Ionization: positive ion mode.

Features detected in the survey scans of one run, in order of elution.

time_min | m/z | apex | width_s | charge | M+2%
13.42 | 110.019 | 3.1e1 | 12 | - | -
13.45 | 183.963 | 9.4e0 | 5 | - | -
13.46 | 112.515 | 3.1e1 | 4 | - | -
13.46 | 313.902 | 1.5e1 | 4 | - | -
13.48 | 108.022 | 9.8e0 | 7 | - | -
13.50 | 114.013 | 1.2e1 | 4 | - | -
13.50 | 125.963 | 1.1e1 | 6 | - | -
13.50 | 223.988 | 4.6e1 | 21 | - | -
13.50 | 108.962 | 1.1e1 | 6 | - | -
13.51 | 101.009 | 1.2e1 | 4 | - | -
13.52 | 126.968 | 1.2e1 | 6 | - | -
13.53 | 186.970 | 3.8e1 | 5 | - | -
13.53 | 465.254 | 1.0e1 | 3 | - | -
13.54 | 241.879 | 3.1e1 | 9 | - | -
13.55 | 101.072 | 3.5e1 | 3 | - | -
13.57 | 443.332 | 2.5e1 | 5 | - | -
13.57 | 100.010 | 2.0e1 | 11 | - | -
13.59 | 183.964 | 1.6e1 | 5 | - | -
13.59 | 578.551 | 9.1e0 | 9 | - | -
13.60 | 101.010 | 1.6e1 | 5 | - | -
13.60 | 337.263 | 1.5e1 | 5 | - | -
13.61 | 447.251 | 1.9e1 | 5 | - | -
13.62 | 491.275 | 1.2e1 | 6 | - | -
13.63 | 137.962 | 1.7e1 | 6 | - | -
13.64 | 243.882 | 4.0e1 | 5 | - | -
13.64 | 178.992 | 1.8e1 | 5 | - | -
13.64 | 144.983 | 1.5e1 | 3 | - | -
13.65 | 141.954 | 3.8e1 | 4 | - | -
13.65 | 125.964 | 1.1e1 | 4 | - | -
13.66 | 115.965 | 3.4e1 | 23 | - | -
13.68 | 145.955 | 2.8e1 | 5 | - | -
13.68 | 153.960 | 1.7e1 | 5 | - | -
13.69 | 117.956 | 1.5e1 | 3 | - | -
13.70 | 286.907 | 1.1e1 | 6 | - | -
13.71 | 158.966 | 2.7e1 | 6 | - | -
13.71 | 178.995 | 1.1e1 | 4 | - | -
13.72 | 270.090 | 1.2e1 | 4 | - | -
13.72 | 102.030 | 1.2e1 | 4 | - | -
13.73 | 142.991 | 2.4e1 | 14 | - | -
13.74 | 241.883 | 2.6e1 | 5 | - | -
13.74 | 117.961 | 1.2e1 | 4 | - | -
13.74 | 195.989 | 1.1e1 | 6 | - | -
13.74 | 114.019 | 9.5e0 | 7 | - | -
13.75 | 182.962 | 6.5e1 | 7 | 1 | -
13.75 | 243.886 | 5.1e1 | 8 | - | -
13.75 | 539.192 | 1.6e1 | 6 | - | -
13.75 | 447.258 | 1.5e1 | 6 | - | -
13.75 | 101.507 | 1.4e1 | 5 | - | -
13.75 | 578.579 | 9.1e0 | 8 | - | -
13.76 | 143.957 | 6.0e1 | 4 | - | -
13.76 | 140.953 | 2.2e1 | 5 | - | -
13.76 | 138.973 | 1.8e1 | 4 | - | -
13.76 | 506.254 | 1.3e1 | 4 | - | -
13.76 | 108.018 | 1.0e1 | 3 | - | -
13.77 | 154.969 | 2.7e1 | 4 | - | -
13.77 | 108.963 | 1.0e1 | 2 | - | -
13.77 | 473.347 | 1.3e1 | 4 | - | -
13.78 | 795.543 | 1.2e1 | 6 | - | -
13.79 | 145.957 | 2.8e1 | 6 | - | -
13.79 | 473.337 | 1.4e1 | 6 | - | -
13.79 | 270.102 | 1.0e1 | 4 | - | -
13.80 | 186.975 | 4.1e1 | 10 | - | -
13.80 | 113.014 | 3.4e1 | 7 | - | -
13.80 | 156.986 | 1.7e1 | 4 | - | -
13.81 | 101.012 | 1.4e1 | 4 | - | -
13.81 | 620.601 | 1.1e1 | 4 | - | -
13.82 | 114.015 | 1.1e1 | 8 | - | -
13.83 | 113.966 | 2.3e1 | 5 | - | -
13.83 | 124.965 | 1.2e1 | 5 | - | -
13.83 | 114.075 | 1.0e1 | 4 | - | -
13.83 | 112.517 | 4.1e1 | 28 | - | -
13.83 | 464.429 | 1.6e1 | 4 | - | -
13.83 | 663.467 | 1.1e1 | 7 | - | -
13.84 | 101.071 | 3.4e1 | 6 | - | -
13.84 | 538.533 | 1.4e1 | 7 | - | -
13.84 | 574.521 | 9.7e0 | 7 | - | -
13.86 | 241.884 | 2.5e1 | 6 | - | -
13.87 | 284.914 | 1.6e1 | 2 | - | -
13.87 | 156.991 | 1.1e1 | 3 | - | -
13.88 | 566.566 | 1.6e1 | 5 | - | -
13.88 | 564.544 | 1.1e1 | 4 | - | -
13.88 | 138.977 | 2.4e1 | 5 | - | -
13.88 | 578.562 | 1.8e1 | 6 | - | -
13.88 | 385.298 | 1.7e1 | 4 | - | -
13.89 | 243.886 | 4.2e1 | 6 | - | -
13.89 | 195.990 | 1.5e1 | 5 | - | -
13.89 | 125.968 | 1.2e1 | 6 | - | -
13.90 | 223.989 | 5.1e1 | 13 | - | -
13.90 | 505.251 | 4.7e1 | 15 | - | -
13.90 | 465.250 | 2.5e1 | 8 | - | -
13.90 | 312.257 | 1.8e1 | 8 | - | -
13.90 | 313.916 | 1.2e1 | 4 | - | -
13.91 | 429.329 | 1.4e1 | 5 | - | -
13.93 | 614.493 | 1.2e1 | 5 | - | -
13.93 | 622.623 | 9.1e0 | 7 | - | -
13.94 | 454.440 | 1.3e1 | 5 | - | -
13.94 | 184.982 | 6.9e1 | 4 | - | -
13.94 | 562.536 | 1.0e1 | 6 | - | -
13.95 | 311.254 | 6.7e1 | 8 | - | -
13.95 | 110.016 | 2.8e1 | 5 | - | -
13.95 | 137.967 | 1.9e1 | 3 | - | -
13.95 | 385.286 | 1.7e1 | 3 | - | -
13.95 | 117.960 | 1.5e1 | 11 | - | -
13.96 | 634.611 | 1.0e1 | 4 | - | -
13.97 | 113.014 | 4.4e1 | 9 | - | -
13.98 | 142.990 | 2.6e1 | 2 | - | -
13.98 | 644.602 | 1.1e1 | 9 | - | -
13.99 | 113.962 | 2.9e1 | 5 | - | -
13.99 | 311.260 | 5.5e1 | 7 | - | -
13.99 | 440.418 | 1.2e1 | 4 | - | -
14.00 | 355.280 | 1.9e1 | 4 | - | -
14.00 | 183.963 | 1.7e1 | 4 | - | -
14.00 | 313.901 | 1.2e1 | 5 | - | -
14.00 | 156.993 | 1.0e1 | 7 | - | -
14.02 | 186.976 | 4.5e1 | 5 | - | -
14.02 | 494.462 | 1.1e1 | 6 | - | -
14.02 | 476.426 | 1.1e1 | 6 | - | -
14.03 | 141.980 | 4.6e1 | 5 | - | -
14.03 | 115.963 | 2.7e1 | 9 | - | -
14.03 | 466.432 | 1.9e1 | 6 | - | -
14.03 | 588.542 | 1.1e1 | 4 | - | -
14.05 | 145.956 | 4.2e1 | 14 | - | -
14.05 | 144.981 | 1.8e1 | 8 | - | -
14.05 | 114.012 | 1.0e1 | 6 | - | -
14.05 | 465.248 | 9.5e0 | 4 | - | -
14.05 | 100.011 | 2.8e1 | 12 | - | -
14.05 | 154.964 | 2.5e1 | 5 | - | -
14.05 | 144.987 | 2.0e1 | 5 | - | -
14.05 | 137.963 | 1.9e1 | 21 | - | -
14.05 | 101.507 | 1.4e1 | 12 | - | -
14.05 | 508.478 | 1.2e1 | 4 | - | -
14.05 | 590.556 | 1.2e1 | 4 | - | -
14.06 | 115.965 | 3.6e1 | 6 | - | -
14.06 | 663.448 | 1.6e1 | 4 | - | -
14.07 | 482.431 | 1.0e1 | 9 | - | -
14.08 | 128.950 | 1.1e1 | 8 | - | -
14.09 | 101.070 | 2.8e1 | 14 | - | -
14.09 | 141.953 | 2.7e1 | 6 | - | -
14.10 | 443.326 | 2.9e1 | 4 | - | -
14.10 | 110.017 | 2.8e1 | 6 | - | -
14.10 | 138.977 | 2.2e1 | 7 | - | -
14.10 | 604.578 | 1.7e1 | 3 | - | -
14.10 | 538.541 | 1.5e1 | 5 | - | -
14.11 | 140.993 | 5.0e1 | 5 | - | -
14.11 | 165.988 | 2.3e1 | 7 | - | -
14.12 | 487.358 | 2.2e1 | 7 | - | -
14.12 | 183.963 | 1.6e1 | 7 | - | -
14.12 | 140.956 | 1.5e1 | 5 | - | -
14.12 | 536.526 | 1.1e1 | 4 | - | -
14.13 | 490.434 | 1.4e1 | 5 | - | -
14.13 | 440.425 | 1.3e1 | 3 | - | -
14.13 | 562.527 | 1.2e1 | 3 | - | -
14.14 | 243.883 | 5.0e1 | 8 | - | -
14.14 | 245.877 | 2.7e1 | 6 | - | -
14.14 | 512.505 | 1.3e1 | 5 | - | -
14.14 | 795.524 | 1.1e1 | 3 | - | -
14.14 | 518.464 | 1.1e1 | 5 | - | -
14.15 | 443.334 | 2.6e1 | 10 | - | -
14.15 | 576.552 | 2.0e1 | 5 | - | -
14.15 | 113.968 | 1.8e1 | 6 | - | -
14.16 | 648.631 | 1.3e1 | 6 | - | -
14.16 | 632.603 | 1.2e1 | 3 | 1 | -
14.16 | 590.560 | 1.1e1 | 3 | - | -
14.16 | 125.964 | 1.1e1 | 4 | - | -
14.16 | 163.985 | 1.0e1 | 5 | - | -
14.16 | 526.417 | 1.7e1 | 4 | - | -
14.17 | 186.981 | 5.2e1 | 8 | - | -
14.18 | 552.535 | 1.8e1 | 5 | - | -
14.18 | 100.959 | 1.6e1 | 4 | - | -
14.18 | 536.498 | 1.3e1 | 3 | - | -
14.19 | 540.554 | 1.4e1 | 9 | - | -
14.19 | 604.574 | 1.2e1 | 4 | - | -
14.20 | 158.962 | 2.2e1 | 8 | - | -
14.21 | 468.443 | 1.8e1 | 4 | - | -
14.21 | 546.492 | 1.3e1 | 3 | - | -
14.21 | 243.886 | 4.8e1 | 2 | - | -
14.21 | 141.984 | 4.2e1 | 5 | - | -
14.21 | 453.791 | 1.1e1 | 6 | - | -
14.22 | 454.437 | 1.9e1 | 5 | - | -
14.22 | 113.959 | 1.5e1 | 3 | - | -
14.23 | 154.971 | 2.5e1 | 4 | - | -
14.23 | 110.019 | 2.4e1 | 11 | - | -
14.23 | 614.519 | 1.8e1 | 5 | - | -
14.23 | 660.655 | 1.1e1 | 4 | - | -
14.24 | 644.582 | 1.0e1 | 3 | - | -
14.25 | 492.456 | 2.5e1 | 6 | - | -
14.25 | 100.011 | 2.3e1 | 39 | - | -
14.25 | 158.972 | 1.9e1 | 4 | - | -
14.25 | 496.484 | 1.5e1 | 5 | - | -
14.25 | 101.506 | 1.3e1 | 12 | - | -
14.26 | 466.437 | 2.1e1 | 3 | - | -
14.26 | 618.582 | 1.2e1 | 4 | - | -
14.26 | 244.882 | 1.0e1 | 3 | - | -
14.27 | 223.987 | 5.2e1 | 18 | - | -
14.27 | 632.609 | 1.8e1 | 5 | - | -
14.27 | 602.558 | 1.6e1 | 8 | - | -
14.27 | 551.519 | 9.1e0 | 4 | - | -
14.27 | 592.571 | 2.1e1 | 8 | - | -
14.27 | 593.586 | 1.2e1 | 3 | - | -
14.28 | 531.386 | 2.5e1 | 12 | - | -
14.28 | 552.551 | 1.9e1 | 4 | - | -
14.28 | 562.536 | 1.6e1 | 7 | - | -
14.29 | 115.964 | 3.5e1 | 8 | - | -
14.30 | 487.353 | 2.8e1 | 6 | - | -
14.30 | 452.423 | 2.1e1 | 4 | - | -
14.30 | 506.459 | 1.8e1 | 10 | - | -
14.30 | 178.992 | 1.4e1 | 5 | - | -
14.30 | 524.509 | 1.4e1 | 6 | - | -
14.30 | 286.898 | 1.1e1 | 5 | - | -
14.31 | 520.492 | 1.9e1 | 4 | - | -
14.31 | 158.959 | 1.8e1 | 3 | - | -
14.32 | 534.508 | 2.1e1 | 9 | - | -
14.32 | 608.608 | 2.0e1 | 7 | - | -
14.32 | 549.500 | 1.4e1 | 4 | - | -
14.32 | 570.460 | 1.3e1 | 3 | - | -
14.32 | 521.486 | 1.1e1 | 7 | - | -
14.32 | 138.973 | 2.1e1 | 6 | - | -
14.32 | 582.582 | 1.7e1 | 10 | - | -
14.33 | 138.977 | 2.3e1 | 5 | - | -
14.33 | 560.512 | 1.5e1 | 9 | - | -
14.33 | 633.416 | 1.1e1 | 4 | - | -
14.33 | 488.423 | 9.1e0 | 6 | - | -
14.34 | 399.310 | 2.6e1 | 5 | - | -
14.34 | 622.622 | 2.1e1 | 3 | - | -
14.35 | 141.979 | 5.9e1 | 5 | - | -
14.35 | 443.334 | 4.5e1 | 10 | - | -
14.35 | 142.986 | 2.4e1 | 5 | - | -
14.35 | 466.444 | 2.2e1 | 3 | - | -
14.35 | 113.963 | 1.8e1 | 7 | - | -
14.35 | 660.645 | 1.5e1 | 3 | - | -
14.35 | 512.498 | 1.5e1 | 4 | - | -
14.36 | 145.953 | 2.6e1 | 3 | - | -
14.36 | 620.612 | 1.9e1 | 3 | - | -
14.36 | 644.626 | 1.3e1 | 4 | - | -
14.37 | 117.963 | 1.3e1 | 11 | - | -
14.37 | 469.458 | 1.2e1 | 7 | - | -
14.38 | 508.487 | 2.3e1 | 8 | - | -
14.38 | 490.439 | 1.8e1 | 3 | - | -
14.38 | 456.457 | 1.6e1 | 4 | - | -
14.38 | 141.976 | 4.9e1 | 4 | - | -
14.38 | 558.487 | 1.0e1 | 4 | - | -
14.39 | 466.434 | 2.9e1 | 6 | - | -
14.39 | 355.285 | 2.7e1 | 4 | - | -
14.39 | 478.436 | 2.4e1 | 9 | - | -
14.39 | 524.516 | 2.3e1 | 5 | - | -
14.39 | 602.544 | 1.5e1 | 3 | - | -
14.39 | 421.354 | 1.1e1 | 4 | - | -
14.39 | 676.684 | 1.1e1 | 5 | - | -
14.40 | 243.884 | 5.8e1 | 14 | - | -
14.40 | 223.989 | 5.7e1 | 8 | - | -
14.40 | 245.875 | 3.1e1 | 4 | - | -
14.40 | 548.514 | 2.2e1 | 7 | 1 | -
14.40 | 576.546 | 1.5e1 | 5 | - | -
14.40 | 481.440 | 1.4e1 | 4 | - | -
14.42 | 518.467 | 1.8e1 | 10 | - | -
14.42 | 113.964 | 1.6e1 | 4 | - | -
14.42 | 467.442 | 1.3e1 | 5 | - | -
14.42 | 532.502 | 1.3e1 | 4 | - | -
14.43 | 144.985 | 1.8e1 | 3 | - | -
14.43 | 313.903 | 1.3e1 | 5 | - | -
14.43 | 399.307 | 3.9e1 | 4 | - | -
14.43 | 554.549 | 2.1e1 | 7 | - | -
14.44 | 520.478 | 2.4e1 | 10 | - | -
14.44 | 110.018 | 2.4e1 | 5 | - | -
14.44 | 608.617 | 1.3e1 | 4 | - | -
14.45 | 113.015 | 4.4e1 | 50 | - | -
14.45 | 484.483 | 1.5e1 | 5 | - | -
14.45 | 565.545 | 1.5e1 | 7 | - | -
14.45 | 621.615 | 1.4e1 | 3 | - | -
14.46 | 183.965 | 1.7e1 | 7 | - | -
14.46 | 154.961 | 1.3e1 | 5 | - | -
14.47 | 578.565 | 2.6e1 | 9 | - | -
14.47 | 454.436 | 1.9e1 | 8 | - | -
14.47 | 610.640 | 1.9e1 | 6 | - | -
14.47 | 648.639 | 1.7e1 | 7 | - | -
14.47 | 588.546 | 1.7e1 | 3 | - | -
14.47 | 442.444 | 1.3e1 | 6 | - | -
14.47 | 101.009 | 1.1e1 | 4 | - | -
14.47 | 631.600 | 1.0e1 | 5 | - | -
14.48 | 564.537 | 2.7e1 | 4 | - | -
14.48 | 580.570 | 2.5e1 | 5 | - | -
14.48 | 594.582 | 2.4e1 | 4 | - | -
14.48 | 636.633 | 2.2e1 | 4 | - | -
14.49 | 112.517 | 4.5e1 | 29 | - | -
14.49 | 492.457 | 4.1e1 | 5 | - | -
14.49 | 138.971 | 2.3e1 | 11 | - | -
14.49 | 591.558 | 1.5e1 | 6 | - | -
14.49 | 536.504 | 2.5e1 | 6 | - | -
14.49 | 464.420 | 2.2e1 | 10 | - | -
14.49 | 630.583 | 1.6e1 | 7 | - | -
14.49 | 577.556 | 1.2e1 | 5 | - | -
14.50 | 466.432 | 2.6e1 | 6 | - | -
14.50 | 518.465 | 2.5e1 | 2 | - | -
14.50 | 284.906 | 2.3e1 | 8 | - | -
14.50 | 592.568 | 2.2e1 | 7 | - | -
14.50 | 464.436 | 1.5e1 | 7 | - | -
14.50 | 509.486 | 1.2e1 | 4 | - | -
14.50 | 605.587 | 1.1e1 | 3 | - | -
14.51 | 566.569 | 2.9e1 | 11 | - | -
14.51 | 532.485 | 2.2e1 | 7 | - | -
14.51 | 534.495 | 2.1e1 | 12 | - | -
14.51 | 634.632 | 2.0e1 | 5 | - | -
14.51 | 544.475 | 1.8e1 | 6 | - | -
14.51 | 581.571 | 1.4e1 | 4 | - | -
14.51 | 369.176 | 1.0e1 | 6 | - | -
14.52 | 186.981 | 3.4e1 | 6 | - | -
14.53 | 540.541 | 2.8e1 | 13 | - | -
14.53 | 142.988 | 2.2e1 | 4 | - | -
14.54 | 510.497 | 2.0e1 | 3 | - | -
14.54 | 568.579 | 1.5e1 | 4 | - | -
14.54 | 692.705 | 1.1e1 | 3 | - | -
14.54 | 539.177 | 1.0e1 | 5 | - | -
14.54 | 606.589 | 2.2e1 | 5 | - | -
14.54 | 572.510 | 1.4e1 | 8 | - | -
14.54 | 658.619 | 1.2e1 | 7 | - | -
14.54 | 570.477 | 1.0e1 | 5 | - | -
14.55 | 593.576 | 1.7e1 | 5 | - | -
14.55 | 656.605 | 1.6e1 | 5 | - | -
14.55 | 113.965 | 1.5e1 | 6 | - | -
14.56 | 140.996 | 5.7e1 | 11 | - | -
14.56 | 632.605 | 2.4e1 | 6 | - | -
14.56 | 618.584 | 2.0e1 | 5 | - | -
14.57 | 539.190 | 1.9e1 | 5 | - | -
14.57 | 101.012 | 1.1e1 | 4 | - | -
14.57 | 684.638 | 1.0e1 | 8 | - | -
14.58 | 582.589 | 2.5e1 | 7 | - | -
14.58 | 521.483 | 1.2e1 | 4 | - | -
14.58 | 224.981 | 1.2e1 | 4 | - | -
14.58 | 547.497 | 1.1e1 | 4 | - | -
14.58 | 617.577 | 1.1e1 | 6 | - | -
14.59 | 590.563 | 2.4e1 | 5 | - | -
14.59 | 595.585 | 1.3e1 | 3 | - | -
14.60 | 524.507 | 3.3e1 | 3 | - | -
14.60 | 183.964 | 1.6e1 | 4 | - | -
14.60 | 634.629 | 2.3e1 | 5 | - | -
14.60 | 495.469 | 1.8e1 | 2 | - | -
14.61 | 510.496 | 2.9e1 | 3 | - | -
14.61 | 115.963 | 2.9e1 | 23 | - | -
14.61 | 604.574 | 2.6e1 | 19 | - | -
14.62 | 562.531 | 3.1e1 | 11 | - | -
14.62 | 630.593 | 1.9e1 | 11 | - | -
14.62 | 507.473 | 1.5e1 | 4 | - | -
14.63 | 468.450 | 3.1e1 | 5 | - | -
14.63 | 492.449 | 2.9e1 | 3 | - | -
14.64 | 496.489 | 2.9e1 | 6 | 1 | -
14.64 | 158.964 | 2.1e1 | 6 | - | -
14.64 | 256.910 | 1.7e1 | 4 | - | -
14.64 | 690.676 | 9.1e0 | 3 | - | -
14.65 | 478.434 | 2.8e1 | 12 | - | -
14.65 | 518.475 | 2.3e1 | 4 | - | -
14.65 | 584.489 | 2.0e1 | 6 | - | -
14.65 | 527.531 | 1.0e1 | 4 | - | -
14.65 | 505.254 | 4.9e1 | 8 | - | -
14.65 | 588.544 | 2.3e1 | 8 | - | -
14.65 | 100.955 | 1.0e1 | 8 | - | -
14.66 | 578.567 | 4.2e1 | 4 | - | -
14.66 | 142.989 | 3.8e1 | 5 | - | -
14.66 | 115.968 | 3.0e1 | 4 | - | -
14.66 | 540.542 | 2.5e1 | 5 | - | -
14.66 | 546.507 | 2.3e1 | 7 | - | -
14.66 | 138.978 | 1.7e1 | 4 | - | -
14.66 | 286.910 | 1.2e1 | 5 | - | -
14.67 | 637.300 | 6.6e1 | 6 | - | -
14.67 | 520.477 | 4.2e1 | 7 | - | -
14.67 | 468.457 | 3.4e1 | 10 | - | -
14.67 | 564.543 | 2.9e1 | 7 | - | -
14.67 | 662.643 | 1.8e1 | 8 | - | -
14.67 | 642.582 | 1.6e1 | 10 | - | -
14.67 | 270.093 | 1.3e1 | 5 | - | -
14.67 | 114.015 | 1.1e1 | 6 | - | -
14.68 | 594.581 | 3.5e1 | 4 | - | -
14.68 | 480.455 | 3.4e1 | 15 | - | -
14.68 | 245.883 | 3.1e1 | 3 | - | -
14.68 | 638.313 | 2.9e1 | 4 | - | -
14.68 | 659.284 | 2.8e1 | 6 | - | -
14.68 | 567.561 | 1.9e1 | 5 | - | -
14.68 | 117.961 | 1.6e1 | 5 | - | -
14.68 | 660.277 | 1.5e1 | 4 | - | -
14.68 | 541.557 | 1.2e1 | 4 | - | -
14.69 | 484.484 | 3.3e1 | 13 | - | -
14.70 | 494.467 | 4.4e1 | 16 | - | -
14.70 | 492.452 | 3.6e1 | 4 | - | -
14.70 | 482.465 | 3.5e1 | 11 | - | -
14.70 | 466.435 | 2.8e1 | 9 | - | -
14.71 | 465.263 | 4.9e1 | 10 | - | -
14.71 | 311.261 | 2.9e1 | 3 | - | -
14.71 | 554.563 | 2.6e1 | 6 | - | -
14.71 | 539.180 | 2.3e1 | 5 | - | -
14.71 | 664.669 | 1.4e1 | 5 | - | -
14.71 | 522.496 | 4.6e1 | 7 | - | -
14.71 | 536.512 | 3.8e1 | 7 | - | -
14.71 | 562.536 | 3.4e1 | 4 | - | -
14.71 | 572.516 | 1.9e1 | 7 | - | -
14.71 | 577.537 | 1.5e1 | 2 | - | -
14.72 | 604.579 | 3.4e1 | 4 | - | -
14.72 | 544.482 | 1.9e1 | 5 | - | -
14.72 | 610.618 | 1.9e1 | 6 | - | -
14.72 | 483.476 | 1.5e1 | 5 | - | -
14.72 | 428.407 | 1.3e1 | 3 | - | -
14.73 | 532.482 | 3.4e1 | 9 | - | -
